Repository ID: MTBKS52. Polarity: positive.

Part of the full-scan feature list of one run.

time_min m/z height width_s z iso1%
10.46 728.306 1.7e1 6 - -
10.46 143.965 1.4e1 4 - -
10.46 286.626 1.1e1 4 - -
10.46 346.301 9.1e0 4 - -
10.47 706.331 3.4e1 7 - -
10.47 285.129 1.3e1 9 - -
10.47 365.648 1.0e1 6 - -
10.47 287.126 9.1e0 3 - -
10.48 1375.779 1.0e1 4 - -
10.48 703.338 8.1e0 7 - -
10.49 733.314 3.0e1 6 - -
10.49 702.349 2.2e1 3 - -
10.49 734.303 1.5e1 7 - -
10.49 697.382 1.2e1 4 - -
10.49 516.319 2.4e1 4 - -
10.49 728.293 1.4e1 4 - -
10.49 779.296 1.3e1 4 - -
10.49 615.290 1.2e1 3 - -
10.49 596.288 8.1e0 5 - -
10.50 677.375 3.7e1 5 - -
10.50 243.216 2.4e1 9 - -
10.50 624.805 8.1e0 4 - -
10.51 368.147 4.2e1 5 - -
10.52 367.654 3.6e1 11 - -
10.52 573.226 1.1e1 4 - -
10.52 1153.664 1.0e1 5 - -
10.53 139.993 2.5e1 4 - -
10.53 468.323 1.9e1 13 - -
10.53 287.627 1.1e1 5 - -
10.53 159.976 8.1e0 3 - -
10.53 729.316 7.3e0 5 - -
10.53 100.015 6.1e0 7 - -
10.54 143.961 2.1e1 5 - -
10.54 366.657 1.9e1 6 - -
10.54 277.621 9.1e0 7 - -
10.54 471.081 6.1e0 4 - -
10.54 186.962 3.0e1 4 - -
10.54 286.127 1.7e1 6 - -
10.55 113.967 4.5e1 19 - -
10.57 452.251 2.1e1 7 - -
10.57 115.968 1.8e1 9 - -
10.57 112.520 1.4e1 8 - -
10.57 653.261 7.1e0 6 - -
10.58 141.967 4.6e1 6 - -
10.58 130.012 9.1e0 5 - -
10.58 153.984 6.5e0 9 - -
10.59 492.279 4.9e1 5 1 29
10.59 521.290 2.7e1 4 - -
10.59 648.214 1.0e1 3 - -
10.59 101.077 7.1e0 3 - -
10.60 515.327 2.6e1 3 - -
10.60 114.975 8.1e0 4 - -
10.60 110.022 2.7e1 5 - -
10.60 277.621 9.1e0 7 - -
10.60 678.360 7.1e0 5 - -
10.61 493.286 1.4e1 6 - -
10.61 596.293 1.0e1 6 - -
10.62 286.624 1.6e1 6 - -
10.62 540.306 1.3e1 4 - -
10.63 700.365 4.1e1 3 - -
10.63 113.018 1.1e1 6 - -
10.64 111.521 1.9e1 3 - -
10.64 659.368 1.8e1 3 - -
10.64 617.257 1.8e1 4 1 56
10.65 139.992 3.3e1 4 - -
10.65 452.237 2.4e1 7 - -
10.65 159.969 1.1e1 9 - -
10.65 412.217 1.5e1 7 - -
10.65 1046.540 8.1e0 7 - -
10.66 101.075 7.1e0 4 - -
10.67 117.966 9.1e0 3 - -
10.68 169.978 1.6e1 4 - -
10.69 111.984 1.3e1 4 - -
10.70 111.525 2.2e1 4 - -
10.71 540.316 8.1e0 5 - -
10.71 186.962 3.7e1 7 - -
10.71 139.990 2.9e1 13 - -
10.71 243.210 1.3e1 6 - -
10.71 112.953 7.1e0 5 - -
10.71 100.011 7.1e0 5 - -
10.72 733.305 1.2e1 9 - -
10.73 158.006 1.6e1 4 - -
10.73 469.308 6.1e0 4 - -
10.74 143.965 1.8e1 9 - -
10.75 261.225 3.7e1 5 - -
10.75 128.955 3.0e1 5 - -
10.75 677.381 1.3e1 6 - -
10.75 171.995 1.0e1 6 - -
10.76 141.000 1.4e1 4 - -
10.76 159.966 9.6e0 5 - -
10.76 368.146 1.8e1 4 - -
10.79 695.413 3.9e1 3 - -
10.79 154.992 1.5e1 7 - -
10.79 112.961 1.0e1 5 - -
10.79 101.509 6.1e0 6 - -
10.80 452.253 1.6e1 7 - -
10.81 577.283 4.3e1 9 - -
10.81 114.973 1.7e1 4 - -
10.81 223.994 8.1e0 4 - -
10.82 186.962 4.3e1 4 - -
10.83 140.997 1.3e1 3 - -
10.83 243.888 9.1e0 5 - -
10.84 596.309 6.1e0 4 - -
10.85 115.964 1.5e1 2 - -
10.85 617.244 1.0e1 4 - -
10.86 130.972 3.1e1 5 - -
10.86 452.277 2.1e1 3 - -
10.86 578.297 1.3e1 4 - -
10.87 111.521 2.0e1 10 - -
10.87 141.965 5.0e1 11 - -
10.87 521.295 1.4e1 6 - -
10.88 113.016 1.6e1 11 - -
10.89 495.326 7.1e0 3 - -
10.89 100.010 7.1e0 6 - -
10.91 492.287 1.5e1 4 - -
10.92 158.006 1.6e1 4 - -
10.92 111.985 1.2e1 5 - -
10.94 186.966 4.2e1 5 - -
10.95 184.990 1.9e1 7 - -
10.95 101.074 7.1e0 4 - -
10.96 521.271 1.3e1 5 - -
10.96 336.254 8.1e0 2 - -
10.97 696.429 8.1e0 4 - -
10.98 520.276 3.1e1 5 - -
10.98 115.965 2.3e1 8 - -
10.98 112.523 1.4e1 5 - -
10.98 142.991 9.1e0 4 - -
10.98 281.094 9.1e0 4 - -
10.98 558.182 3.2e1 7 - -
10.99 506.270 2.4e1 7 - -
10.99 169.987 1.5e1 5 - -
10.99 279.232 8.1e0 4 - -
11.00 577.287 2.4e1 4 - -
11.01 278.223 5.0e1 8 - -
11.01 527.235 3.2e1 10 - -
11.01 111.522 2.4e1 22 - -
11.02 141.961 3.5e1 6 - -
11.02 186.961 3.3e1 5 - -
11.02 113.019 1.7e1 10 - -
11.04 578.263 7.1e0 8 - -
11.05 141.966 5.0e1 12 - -
11.05 337.279 3.9e1 4 - -
11.05 158.005 1.2e1 5 - -
11.08 452.272 1.4e1 3 - -
11.08 982.551 1.3e1 6 - -
11.09 113.968 4.1e1 43 - -
11.09 559.175 2.5e1 6 - -
11.09 480.288 2.4e1 5 - -
11.10 334.252 5.2e1 3 - -
11.10 128.956 3.1e1 21 - -
11.10 494.326 2.1e1 6 - -
11.10 983.572 7.1e0 4 - -
11.11 139.992 3.1e1 16 - -
11.12 115.968 2.3e1 19 - -
11.12 577.276 2.3e1 3 - -
11.12 601.270 1.1e1 5 - -
11.13 113.965 4.1e1 8 - -
11.13 635.218 3.7e1 10 - -
11.13 633.207 3.7e1 14 - -
11.13 184.990 2.6e1 3 - -
11.13 143.962 1.7e1 10 - -
11.14 580.298 4.7e1 7 - -
11.14 452.249 3.6e1 6 - -
11.14 535.224 1.3e1 6 - -
11.14 595.316 9.4e0 5 - -
11.14 637.195 2.0e1 8 - -
11.14 140.997 1.7e1 7 - -
11.14 182.972 1.6e1 5 - -
11.14 241.891 1.4e1 7 - -
11.14 169.988 6.1e0 3 - -
11.15 335.260 2.4e1 6 - -
11.15 288.637 1.8e1 3 - -
11.15 171.994 7.1e0 4 - -
11.16 130.013 8.1e0 3 - -
11.17 243.894 1.1e1 4 - -
11.17 100.015 9.1e0 4 - -
11.17 461.191 7.1e0 4 - -
11.18 130.971 2.6e1 10 - -
11.19 338.285 1.2e1 6 - -
11.20 110.020 3.5e1 115 - -
11.20 569.250 1.2e1 6 - -
11.21 452.257 2.7e1 7 - -
11.22 182.980 1.8e1 5 - -
11.23 354.280 3.2e1 8 - -
11.23 287.644 1.1e1 5 - -
11.23 562.188 9.1e0 4 - -
11.24 696.421 1.1e1 6 - -
11.25 413.208 1.0e1 4 - -
11.25 277.226 2.0e1 4 - -
11.25 263.238 1.4e1 4 - -
11.25 696.421 1.1e1 6 - -
11.25 243.883 1.0e1 4 - -
11.26 482.328 2.5e1 6 - -
11.27 139.990 3.5e1 7 - -
11.27 580.298 3.2e1 4 - -
11.28 527.243 4.2e1 7 - -
11.28 307.192 1.1e1 4 - -
11.28 169.976 8.8e0 4 - -
11.29 143.965 2.0e1 5 - -
11.29 111.519 1.8e1 3 - -
11.29 577.237 1.1e1 4 - -
11.29 291.203 7.7e0 8 - -
11.29 525.272 6.1e0 4 - -
11.30 497.313 3.7e1 5 - -
11.30 258.883 8.1e0 5 - -
11.30 639.204 8.1e0 5 - -
11.30 117.963 7.1e0 2 - -
11.31 1011.546 2.1e1 5 - -
11.31 632.208 2.0e1 6 - -
11.31 100.511 3.1e1 17 - -
11.31 558.182 3.1e1 12 - -
11.31 634.195 1.4e1 5 - -
11.31 240.111 8.2e0 4 - -
11.31 279.238 6.1e0 6 - -
11.32 560.195 2.9e1 8 - -
11.32 184.988 2.5e1 4 - -
11.33 984.568 2.8e1 6 - -
11.33 482.337 2.2e1 3 - -
11.33 481.306 1.1e1 4 - -
11.33 100.014 9.1e0 4 - -
11.33 597.300 8.1e0 4 - -
11.34 460.280 3.1e1 6 - -
11.34 1026.555 1.6e1 7 - -
11.34 469.122 1.5e1 5 - -
11.35 130.973 2.0e1 7 - -
11.35 471.154 1.8e1 7 - -
11.36 635.200 4.2e1 8 - -
11.36 186.965 3.5e1 14 - -
11.37 412.217 3.4e1 3 - -
11.37 112.521 1.1e1 13 - -
11.38 633.214 3.7e1 7 - -
11.38 293.221 2.4e1 4 - -
11.38 1079.512 8.1e0 14 - -
11.39 287.631 2.4e1 5 - -
11.39 392.198 1.2e1 7 - -
11.39 282.093 9.1e0 6 - -
11.40 128.954 2.5e1 6 - -
11.40 997.619 1.0e1 5 - -
11.42 412.221 3.9e1 7 - -
11.42 141.001 1.7e1 3 - -
11.42 117.960 1.1e1 4 - -
11.42 603.258 1.0e1 5 - -
11.42 452.244 4.6e1 11 - -
11.42 632.196 3.2e1 6 - -
11.43 452.252 5.2e1 7 - -
11.43 580.291 5.2e1 14 - -
11.43 636.214 1.7e1 7 - -
11.43 184.990 1.6e1 3 - -
11.43 563.193 1.5e1 7 - -
11.43 141.988 1.4e1 5 - -
11.43 241.206 8.1e0 4 - -
11.44 336.272 5.3e1 8 - -
11.44 637.208 2.3e1 5 - -
11.44 112.521 1.3e1 4 - -
11.45 619.271 3.0e1 6 - -
11.45 130.972 2.1e1 17 - -
11.45 158.009 8.0e0 6 - -
11.46 635.211 5.2e1 4 - -
11.46 558.170 2.3e1 7 - -
11.47 489.261 3.4e1 7 - -
11.47 560.199 1.9e1 3 - -
11.47 601.253 1.6e1 5 - -
11.47 540.261 1.2e1 6 2 92
11.47 138.974 7.5e0 4 - -
11.47 140.996 1.4e1 4 - -
11.47 223.990 7.1e0 4 - -
11.47 153.992 6.1e0 7 - -
11.48 568.241 3.6e1 7 - -
11.48 309.038 1.1e1 6 - -
11.49 497.317 4.3e1 11 - -
11.49 143.963 1.9e1 6 - -
11.49 581.294 1.8e1 8 - -
11.49 546.801 1.1e1 2 - -
11.50 527.246 2.3e1 5 - -
11.51 488.252 3.6e1 4 - -
11.51 606.198 7.8e0 6 - -
11.52 569.241 1.9e1 8 - -
11.53 523.137 9.0e0 2 - -
11.53 650.224 1.5e1 5 - -
11.53 111.985 1.3e1 5 - -
11.53 309.225 1.1e1 4 - -
11.53 154.966 1.0e1 7 - -
11.53 169.978 9.1e0 8 - -
11.53 475.167 7.1e0 4 - -
11.54 261.225 5.1e1 6 - -
11.54 111.522 2.5e1 18 - -
11.54 506.295 8.1e0 4 - -
11.54 159.968 8.1e0 6 - -
11.55 101.015 6.1e0 5 - -
11.56 527.254 2.5e1 4 - -
11.56 130.967 2.4e1 5 - -
11.56 561.195 2.3e1 5 - -
11.56 113.017 1.6e1 16 - -
11.56 286.123 1.0e1 5 - -
11.57 186.969 3.5e1 4 - -
11.57 128.957 2.0e1 8 - -
11.57 440.380 6.1e0 4 - -
11.58 597.312 4.4e1 13 - -
11.58 154.997 2.1e1 5 - -
11.58 559.176 1.8e1 9 - -
11.58 453.248 1.5e1 3 - -
11.58 406.193 1.1e1 3 - -
11.58 982.544 1.1e1 6 - -
11.58 992.592 9.1e0 4 - -
11.59 568.227 2.0e1 6 - -
11.59 293.212 1.1e1 3 - -
11.59 573.238 1.0e1 4 - -
11.59 498.294 6.4e0 2 - -
11.60 113.020 1.4e1 6 - -
11.61 335.151 1.3e1 3 - -
11.61 413.213 8.7e0 8 - -
11.62 558.175 1.9e1 3 - -
11.62 158.004 1.8e1 5 - -
11.62 596.342 8.1e0 5 - -
11.62 101.506 6.1e0 4 - -
11.64 546.363 3.9e1 4 - -
11.64 488.253 3.6e1 8 - -
11.64 528.254 1.1e1 4 - -
11.64 100.010 7.1e0 7 - -
11.64 101.072 1.0e1 16 - -
11.65 336.266 4.7e1 8 - -
11.65 280.238 2.6e1 6 - -
11.65 529.260 2.2e1 4 - -
11.65 145.957 7.8e0 7 - -
11.66 489.262 4.5e1 5 - -
11.67 287.642 1.7e1 7 - -
11.67 117.960 1.1e1 6 - -
11.68 141.968 4.5e1 6 - -
11.68 454.295 2.3e1 4 - -
11.69 186.969 3.1e1 4 - -
11.70 507.277 4.0e1 4 - -
11.71 143.968 2.4e1 5 - -
11.71 100.017 7.8e0 4 - -
11.71 153.979 6.1e0 4 - -
11.72 635.225 1.7e1 7 - -
11.72 262.236 7.2e0 4 - -
11.72 144.986 6.1e0 5 - -
11.73 130.968 1.8e1 7 - -
11.73 115.963 1.8e1 5 - -
11.73 140.998 1.8e1 3 - -
11.73 569.213 1.1e1 5 - -
11.75 154.982 1.1e1 5 - -
11.75 487.150 8.5e0 5 - -
11.75 433.245 5.1e1 5 - -
11.75 336.269 3.3e1 5 - -
11.75 354.280 3.1e1 5 - -
11.75 532.350 2.7e1 2 - -
11.75 580.289 2.4e1 2 - -
11.76 261.223 3.6e1 6 - -
11.76 184.991 3.2e1 15 - -
11.76 112.523 1.5e1 4 - -
11.76 102.132 7.1e0 4 - -
11.77 111.964 7.0e0 5 - -
11.80 142.993 9.8e0 6 - -
11.81 128.954 2.2e1 4 - -
11.81 112.519 1.7e1 20 - -
11.82 479.305 1.1e1 3 - -
11.82 335.154 1.1e1 8 - -
11.84 143.961 2.6e1 8 - -
11.84 487.155 1.1e1 3 - -
11.84 223.992 1.1e1 5 - -
11.85 113.967 3.8e1 44 - -
11.85 140.996 2.5e1 10 - -
11.85 145.965 1.4e1 5 - -
11.85 338.279 1.3e1 4 - -
11.85 111.984 1.0e1 15 - -
11.86 111.522 2.9e1 14 - -
11.86 529.270 9.8e0 7 - -
11.86 416.238 6.4e0 5 - -
11.86 156.992 6.2e0 7 - -
11.87 507.272 2.6e1 10 - -
11.87 619.278 6.6e0 4 - -
11.88 128.957 2.2e1 4 - -
11.88 542.433 1.7e1 7 - -
11.88 499.413 9.1e0 3 - -
11.89 241.893 1.7e1 3 - -
11.89 503.363 1.1e1 4 - -
11.89 140.961 9.1e0 5 - -
11.91 115.968 2.2e1 12 - -
11.91 113.016 2.0e1 6 - -
11.91 130.972 1.7e1 7 - -
11.91 580.305 1.1e1 3 - -
11.91 100.014 1.0e1 7 - -
11.91 313.245 4.9e1 6 - -
11.91 434.245 1.8e1 8 - -
11.92 291.257 4.5e1 11 - -
11.92 322.300 2.2e1 4 - -
11.92 114.015 8.1e0 3 - -
11.93 467.363 3.1e1 8 - -
11.93 323.308 9.1e0 6 - -
11.94 489.151 1.0e1 5 - -
11.95 358.274 3.1e1 4 - -
11.95 352.309 2.3e1 5 - -
11.96 115.962 1.5e1 5 - -
11.96 511.404 1.4e1 4 - -
11.96 356.150 7.1e0 4 - -
11.97 441.365 3.1e1 6 - -
11.97 597.307 2.6e1 3 - -
11.97 503.359 1.2e1 3 - -
11.97 291.262 4.1e1 5 - -
